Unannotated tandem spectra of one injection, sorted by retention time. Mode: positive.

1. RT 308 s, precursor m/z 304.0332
S (30-100%) at m/z 98.977,128.062,131.051,139.010,145.103,162.058,171.079,174.084,192.024,194.051,201.031,202.045,219.039,220.990,237.019,238.996,255.028,257.013,273.039.
M (5-30%) at m/z 123.968,124.990,140.146,143.001,166.016,172.031,192.042,201.053,251.056.

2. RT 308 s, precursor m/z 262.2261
S (30-100%) at m/z 190.132,262.225.
M (5-30%) at m/z 97.066,107.082,109.088,113.092,122.098,133.099,134.105,147.114,150.101,150.132,151.107,163.034,170.114,176.114,178.162,185.114,185.997,191.137,193.160,204.163,207.025,220.205,221.205,237.947,239.001,246.196.

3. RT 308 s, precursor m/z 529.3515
S (30-100%) at m/z 529.351.
W (0-5%) at m/z 124.941,153.065,161.129,218.099,257.230,263.101,277.174,293.168,297.031,323.037,333.195,350.682,357.174,364.090,364.185,383.080,386.261,432.307,439.286,468.354,472.208,480.186,482.390,500.438,511.230,527.331,527.557.

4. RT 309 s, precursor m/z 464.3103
S (30-100%) at m/z 280.200.
M (5-30%) at m/z 96.084,111.049,114.103,115.087,130.096,131.084,131.943,132.113,149.095,166.116,176.106,185.135,189.132,192.016,193.088,260.060,281.204,283.041,291.266,293.062,297.089,298.074,332.067,361.138,369.090,451.212,464.307.

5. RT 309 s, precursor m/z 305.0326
S (30-100%) at m/z 97.036,107.086,114.102,129.070,132.114,139.013,145.100,146.967,153.080,171.081,172.024,183.118,187.150,199.133,201.026,201.051,204.049,205.165,213.057,214.045,219.021,220.987,223.080,237.014,238.996,241.887,257.008,269.101.

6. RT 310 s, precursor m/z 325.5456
S (30-100%) at m/z 129.071,143.086,171.080,192.048,201.053,210.033,219.038,220.985,237.018,238.999,255.030,257.008.
M (5-30%) at m/z 125.988,131.047,145.101,150.013,163.024,165.015,172.087,180.018,192.023,195.009,201.028,204.048,213.057,222.062,240.102,273.041.

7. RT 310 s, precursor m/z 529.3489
S (30-100%) at m/z 529.353.
M (5-30%) at m/z 249.065,525.749,527.335.
W (0-5%) at m/z 130.055,138.019,182.094,200.145,246.087,247.115,254.922,262.237,264.087,273.099,273.155,280.146,322.062,324.886,326.250,330.994,335.656,357.057,383.080,415.230,429.123,435.163,491.460,496.365.

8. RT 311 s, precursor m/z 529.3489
S (30-100%) at m/z 529.351.
M (5-30%) at m/z 107.051,137.060,165.100,175.110,188.085,195.118,229.125,255.151,256.140,265.149,272.176,277.179,306.138,311.148,321.248,335.146,338.049,338.107,341.258,363.097,392.829,411.127,482.234,483.030,486.316,499.691,507.216.

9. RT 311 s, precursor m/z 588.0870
S (30-100%) at m/z 367.076.
M (5-30%) at m/z 131.050,253.002,364.069,429.042.
W (0-5%) at m/z 127.039,171.082,247.033,251.006,287.046,292.055,313.055,331.064,341.093,368.078,373.071,388.020,397.049,433.111,434.047,466.681,483.249,509.065,510.124,511.167,540.094,585.321,586.325.

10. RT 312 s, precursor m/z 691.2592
S (30-100%) at m/z 691.265.
M (5-30%) at m/z 136.076,163.030,174.087,263.244,271.011,274.231,305.143,386.136,407.229,411.090,411.300,417.706,424.153,470.256,471.288,515.433,564.207,589.684,601.223,608.108,615.305,625.232,625.397,627.050,627.259,634.257,689.176.

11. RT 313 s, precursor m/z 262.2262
S (30-100%) at m/z 133.101,220.205,221.209.
M (5-30%) at m/z 91.056,98.005,105.072,109.103,110.101,119.087,131.083,134.095,135.098,136.123,137.072,145.015,146.071,147.115,149.122,149.139,150.128,151.122,163.821,178.152,203.175,220.032,220.162,228.173,246.140.

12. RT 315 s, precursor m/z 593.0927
S (30-100%) at m/z 367.075.
M (5-30%) at m/z 205.022,221.053,247.030,265.044,341.095,349.069,368.075,369.062,369.099,431.048,591.092.
W (0-5%) at m/z 206.023,289.032,291.093,322.019,343.331,346.250,350.055,353.206,364.068,401.200,459.170,471.057,473.069,481.177,496.245,514.283.

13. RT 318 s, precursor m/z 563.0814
S (30-100%) at m/z 337.065.
M (5-30%) at m/z 205.023,223.032,247.033,277.036,311.087,319.054,338.066,339.071.
W (0-5%) at m/z 116.045,132.055,134.082,145.103,214.129,278.024,308.087,312.087,321.087,346.265,429.026,438.044,460.117,482.671,484.123,514.285,524.171,545.089,561.080.

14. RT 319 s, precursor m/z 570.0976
S (30-100%) at m/z 131.048,143.086,171.081,172.087,250.036.
M (5-30%) at m/z 127.038,132.969,144.095,145.099,158.042,166.014,183.038,184.022,195.084,196.020,198.033,223.009,225.047,226.032,251.003,251.038,253.003,310.107,328.116,390.039,392.028,407.043,422.039.

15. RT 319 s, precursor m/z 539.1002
S (30-100%) at m/z 131.049,171.078,253.005.
M (5-30%) at m/z 141.027,144.094,150.059,157.067,161.129,166.012,172.087,183.041,194.042,208.020,218.042,232.017,234.107,240.107,251.007,261.051,322.029,339.162,367.075,369.159,390.037,392.035,406.057,407.073,410.235.

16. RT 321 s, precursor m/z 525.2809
S (30-100%) at m/z 465.258,466.271,525.283.
M (5-30%) at m/z 120.088,132.081,135.103,155.012,187.112,199.035,217.116,224.163,237.122,261.127,275.148,289.184,293.052,313.977,331.088,335.262,337.112,355.150,366.163,368.131,376.159,393.128,432.166,467.291,486.280.

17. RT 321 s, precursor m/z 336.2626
S (30-100%) at m/z 124.076,140.071,276.234,294.240,295.241.
M (5-30%) at m/z 95.086,119.085,122.059,136.118,142.070,145.101,165.113,166.134,168.872,177.122,184.094,215.059,225.124,234.192,235.125,239.091,248.234,250.244,258.225,277.236,279.180,293.945,336.258.

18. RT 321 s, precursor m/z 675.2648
S (30-100%) at m/z 675.272.
M (5-30%) at m/z 99.046,149.142,175.120,186.144,199.064,276.235,313.173,333.228,336.264,390.037,400.963,401.180,403.147,410.170,416.917,468.259,514.236,574.283,579.110,605.255,624.819,628.191,644.246,659.253,664.326,672.385,673.194.

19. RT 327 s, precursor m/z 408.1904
S (30-100%) at m/z 107.089,135.119,149.131,175.078,200.049,201.003,272.066,297.114,362.130,363.060,365.211,381.077,390.261,406.228,406.318.
M (5-30%) at m/z 123.119,152.021,189.003,191.039,218.138,226.991,272.832,281.069,318.134,333.225,349.111,366.218,398.791.

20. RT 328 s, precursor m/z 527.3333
S (30-100%) at m/z 507.310,525.319,527.331.
M (5-30%) at m/z 107.979,121.098,141.068,142.136,148.115,149.132,165.097,172.120,181.096,188.115,202.172,205.086,235.122,261.020,268.008,297.099,301.002,307.040,335.200,353.266,356.238,411.227,482.330,495.123,511.328.

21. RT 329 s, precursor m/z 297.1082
S (30-100%) at m/z 109.103,134.096,145.099,148.112,149.094,150.124,174.128,191.144,204.145,216.149,258.220.
M (5-30%) at m/z 91.056,95.053,112.993,119.083,121.102,123.084,132.857,146.095,149.118,159.125,166.170,167.097,176.124,188.167,220.123,229.101,265.074.

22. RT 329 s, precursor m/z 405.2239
S (30-100%) at m/z 405.224.
M (5-30%) at m/z 96.086,104.011,107.086,109.068,121.102,135.115,143.049,144.089,157.095,159.120,164.019,170.048,174.094,200.094,202.146,209.012,210.020,213.053,240.194,241.098,255.014,261.031,284.073,303.155,345.107,381.197,403.265.

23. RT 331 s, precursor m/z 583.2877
S (30-100%) at m/z 583.292.
M (5-30%) at m/z 463.253,523.261,524.276,525.315.
W (0-5%) at m/z 140.110,145.096,155.081,158.964,204.115,249.209,276.239,300.248,312.128,345.236,354.213,355.198,361.236,363.874,405.243,421.290,434.254,452.062,485.709,492.655,565.299,569.299,572.385.

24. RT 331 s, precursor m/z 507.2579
S (30-100%) at m/z 122.107,507.264.
M (5-30%) at m/z 127.117,131.083,134.103,146.100,147.083,147.114,159.112,173.135,201.092,205.114,240.147,251.119,252.171,281.171,293.103,305.212,318.180,323.191,328.125,343.677,345.654,367.652,369.119,401.279,438.169,447.260.

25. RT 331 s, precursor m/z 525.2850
S (30-100%) at m/z 100.077,115.054,119.079,123.115,132.106,137.062,162.139,171.127,175.072,175.123,189.082,195.045,203.105,227.171,241.116,255.139,273.148,285.100,298.160,361.214,380.160,387.220,389.997,409.187,425.227,465.245,483.164,509.339.

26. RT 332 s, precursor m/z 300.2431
S (30-100%) at m/z 134.096,148.113,149.095,258.221,259.222.
M (5-30%) at m/z 109.102,115.052,117.068,121.067,123.057,145.106,150.104,150.124,157.099,159.115,161.096,173.127,188.148,190.136,191.141,192.152,199.144,205.054,211.149,238.048,245.191,256.204,300.242.

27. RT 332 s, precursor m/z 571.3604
S (30-100%) at m/z 511.335,571.359.
M (5-30%) at m/z 166.014,171.081,212.957,214.910,219.218,225.052,227.108,251.008,257.061,259.165,277.245,283.091,288.133,291.052,305.209,328.097,335.137,352.156,371.169,385.940,390.029,392.019,423.246,483.716,512.343,569.331.

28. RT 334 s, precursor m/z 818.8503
S (30-100%) at m/z 98.063,292.880,294.878,296.874,479.954.
M (5-30%) at m/z 115.085,192.063,199.071,226.960,241.967,242.966,269.960,281.873,313.025,321.886,332.858,352.107,367.157,428.199,446.936,448.241,477.965,478.956,573.800,595.414,614.775,708.853,774.199.

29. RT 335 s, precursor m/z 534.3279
S (30-100%) at m/z 206.063.
M (5-30%) at m/z 107.973,147.078,149.090,154.997,177.090,180.130,188.052,212.034,215.109,226.949,229.157,234.094,261.078,298.225,304.913,310.046,310.286,351.114,364.663,373.188,409.239,422.203,423.071,424.246,442.280,446.296,473.280.

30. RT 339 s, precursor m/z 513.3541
S (30-100%) at m/z 513.358.
M (5-30%) at m/z 137.083,138.996,155.039,157.173,161.129,165.094,171.937,184.070,195.004,206.124,219.141,228.069,243.946,256.908,264.993,269.153,304.208,345.234,356.073,397.203,405.316,429.303,479.206,495.243,498.224,510.293,511.303.

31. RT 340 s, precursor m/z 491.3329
S (30-100%) at m/z 491.335.
M (5-30%) at m/z 279.047,373.188,461.323,462.330.
W (0-5%) at m/z 95.084,102.057,107.089,110.072,132.101,136.060,137.135,150.123,162.101,173.054,201.005,229.176,251.047,253.155,255.176,271.083,316.284,352.122,376.699,379.218,395.226,464.267,489.370.

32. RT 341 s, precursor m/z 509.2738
S (30-100%) at m/z 509.272.
M (5-30%) at m/z 95.088,135.094,164.925,200.145,203.109,204.109,217.195,224.083,240.194,243.058,256.070,266.119,267.133,297.223,320.253,333.127,345.240,374.162,376.193,382.180,387.122,391.185,393.294,406.262,427.685,449.257,507.280.

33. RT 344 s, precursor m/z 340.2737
S (30-100%) at m/z 139.110,340.273.
M (5-30%) at m/z 98.072,110.073,125.094,126.104,138.102,140.122,143.090,151.109,152.118,153.126,165.123,166.135,167.138,179.141,192.151,194.162,206.165,208.182,230.156,234.197,234.220,246.193,270.201,282.289,284.211,310.224.

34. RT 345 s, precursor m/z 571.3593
S (30-100%) at m/z 571.361.
M (5-30%) at m/z 275.163,511.342.
W (0-5%) at m/z 128.061,145.068,152.046,171.086,177.167,213.112,251.013,259.169,261.151,266.122,275.045,293.053,303.106,307.157,309.091,321.048,336.087,355.150,362.142,392.036,395.223,413.211,430.224,512.351,513.349.

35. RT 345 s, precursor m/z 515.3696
S (30-100%) at m/z 513.358,515.371.
M (5-30%) at m/z 158.997,174.097,184.076,184.119,239.032,271.142,302.244,335.226,341.089,345.033,357.209,376.186,411.147,458.505,471.281,497.359,512.352,513.278.
W (0-5%) at m/z 129.106,149.134,162.136,219.050,357.178,482.195,495.326,512.301.

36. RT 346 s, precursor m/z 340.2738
S (30-100%) at m/z 139.111,152.116,153.124,246.196,340.274.
M (5-30%) at m/z 97.064,101.063,105.071,107.049,109.101,129.070,137.093,138.104,139.139,150.062,151.107,164.122,176.113,181.000,181.158,200.202,201.059,210.003,247.125,261.165,284.214,315.100,338.265.

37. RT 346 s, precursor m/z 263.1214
S (30-100%) at m/z 156.039,261.130.
M (5-30%) at m/z 101.005,105.075,109.039,110.105,112.027,112.992,124.992,130.999,145.034,147.030,147.122,149.016,156.993,157.013,174.008,177.016,177.085,181.109,183.145,191.025,191.097,203.138,209.092,213.048,243.208,245.114.

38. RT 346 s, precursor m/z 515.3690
S (30-100%) at m/z 513.359,515.371.
M (5-30%) at m/z 104.121,111.066,133.110,134.964,184.071,185.098,197.027,204.138,212.090,225.067,229.098,251.120,255.136,257.154,277.179,307.983,340.215,345.241,347.244,347.285,366.106,370.196,370.663,379.187,404.263,498.300.

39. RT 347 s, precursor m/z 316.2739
S (30-100%) at m/z 105.072,316.274.
M (5-30%) at m/z 95.049,107.054,107.088,113.962,115.055,117.069,119.085,121.031,121.066,121.994,129.071,131.088,147.086,148.118,154.072,155.085,159.080,170.069,173.093,175.039,177.168,178.134,183.110,190.138,201.129,214.008.

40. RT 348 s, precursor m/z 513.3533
S (30-100%) at m/z 104.107,511.334,513.358.
M (5-30%) at m/z 109.099,111.022,131.090,153.054,156.040,159.000,161.097,162.099,184.074,187.148,203.133,208.110,216.179,219.050,236.151,237.055,243.202,261.224,265.023,375.191,395.318,397.109,451.814,496.108,511.288.

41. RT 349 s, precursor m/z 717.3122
S (30-100%) at m/z 347.094,365.106,637.357,638.360.
M (5-30%) at m/z 149.135,173.077,185.043,186.048,366.107,367.117,445.058,639.371.
W (0-5%) at m/z 121.103,150.137,174.084,197.180,259.127,267.211,273.143,273.256,360.224,364.952,395.152,451.154,457.734,567.309,583.270,714.413.

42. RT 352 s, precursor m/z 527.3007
S (30-100%) at m/z 525.321.
M (5-30%) at m/z 125.097,137.057,138.089,143.089,168.081,170.110,187.006,202.143,221.155,233.000,269.192,292.099,310.124,329.157,393.262,396.343,401.279,403.277,407.237,413.280,420.953,423.243,458.551,495.230,519.779,525.083,525.671.

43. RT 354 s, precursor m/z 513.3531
S (30-100%) at m/z 513.356.
M (5-30%) at m/z 259.205,511.287,511.338.
W (0-5%) at m/z 109.097,121.098,123.051,131.085,132.985,135.076,135.116,146.985,153.127,161.137,166.095,167.059,175.107,185.135,215.181,229.164,233.106,241.198,263.159,275.161,277.177,295.240,332.270,483.869.

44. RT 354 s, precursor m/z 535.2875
S (30-100%) at m/z 535.288.
M (5-30%) at m/z 119.083,171.119,185.046,206.065,239.244,262.914,275.171,280.102,296.900,359.217,386.061,424.160,444.288,444.360.
W (0-5%) at m/z 133.105,137.060,168.076,184.075,188.054,197.152,231.174,262.092,334.206,406.189,441.182,445.305,533.332.

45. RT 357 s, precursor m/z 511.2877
S (30-100%) at m/z 511.292.
M (5-30%) at m/z 104.110,106.040,125.099,136.932,137.058,191.102,198.973,217.122,271.139,280.172,281.183,367.020,381.212,508.410,509.273,509.298.
W (0-5%) at m/z 159.115,171.124,239.023,273.220,294.276,337.134,340.286,342.174,346.154,349.096,404.059.

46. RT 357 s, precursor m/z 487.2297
S (30-100%) at m/z 121.101,137.059,157.100,176.083,189.092,255.138,299.200,367.188,487.234.
M (5-30%) at m/z 119.083,128.102,133.067,137.136,149.095,171.080,190.094,243.102,243.135,256.137,269.152,273.145,287.208,301.201,349.170,349.208,368.203,373.165,427.204.

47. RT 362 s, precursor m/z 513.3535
S (30-100%) at m/z 513.355.
M (5-30%) at m/z 268.168,511.339.
W (0-5%) at m/z 112.050,117.071,131.003,148.048,156.039,159.112,205.046,205.077,210.952,228.054,233.009,255.103,266.153,280.172,299.151,319.161,321.055,329.165,344.652,347.171,347.692,349.108,349.279,379.185,493.333.

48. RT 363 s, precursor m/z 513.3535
S (30-100%) at m/z 511.337,513.356.
M (5-30%) at m/z 119.092,156.035,164.076,188.031,189.082,195.098,217.049,217.122,229.053,237.064,266.142,267.155,268.169,276.149,326.178,329.158,338.162,343.231,347.165,347.737,373.162,374.181,380.197,389.161,429.306,493.341.

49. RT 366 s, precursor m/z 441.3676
S (30-100%) at m/z 115.087,116.070,147.117.
M (5-30%) at m/z 76.014,93.073,95.084,97.075,111.120,123.114,132.094,138.031,152.122,163.147,171.080,175.152,195.032,196.042,209.009,291.270,314.164,352.233,353.251,360.247,399.197,401.212,425.176,439.254,439.290.

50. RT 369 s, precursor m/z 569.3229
S (30-100%) at m/z 137.061,407.259,507.312,509.310,567.333.
M (5-30%) at m/z 133.098,152.115,161.055,161.132,163.076,177.090,184.073,191.102,191.144,203.105,203.142,226.093,229.118,243.138,255.140,256.146,271.209,299.162,318.159,389.247,508.314,510.315,512.347.

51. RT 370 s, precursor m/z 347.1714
S (30-100%) at m/z 147.030,156.037,219.052,228.056,266.146,293.053,303.268,331.264.
M (5-30%) at m/z 119.083,158.999,161.092,173.114,189.165,191.021,191.038,200.049,201.010,215.107,257.138,275.037,275.154,289.152,311.061,313.273,331.215,345.198,345.246,347.172.

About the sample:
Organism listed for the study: Scleractinia
Acquired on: maXis
Preparation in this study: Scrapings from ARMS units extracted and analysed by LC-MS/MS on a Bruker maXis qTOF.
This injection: material: ARMS unit scrapings; method: maXis qTOF LC-MS; setting: coral reef with pH gradient, Papua New Guinea
Data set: Papua New Guinea pH gradient ARMS
Accession: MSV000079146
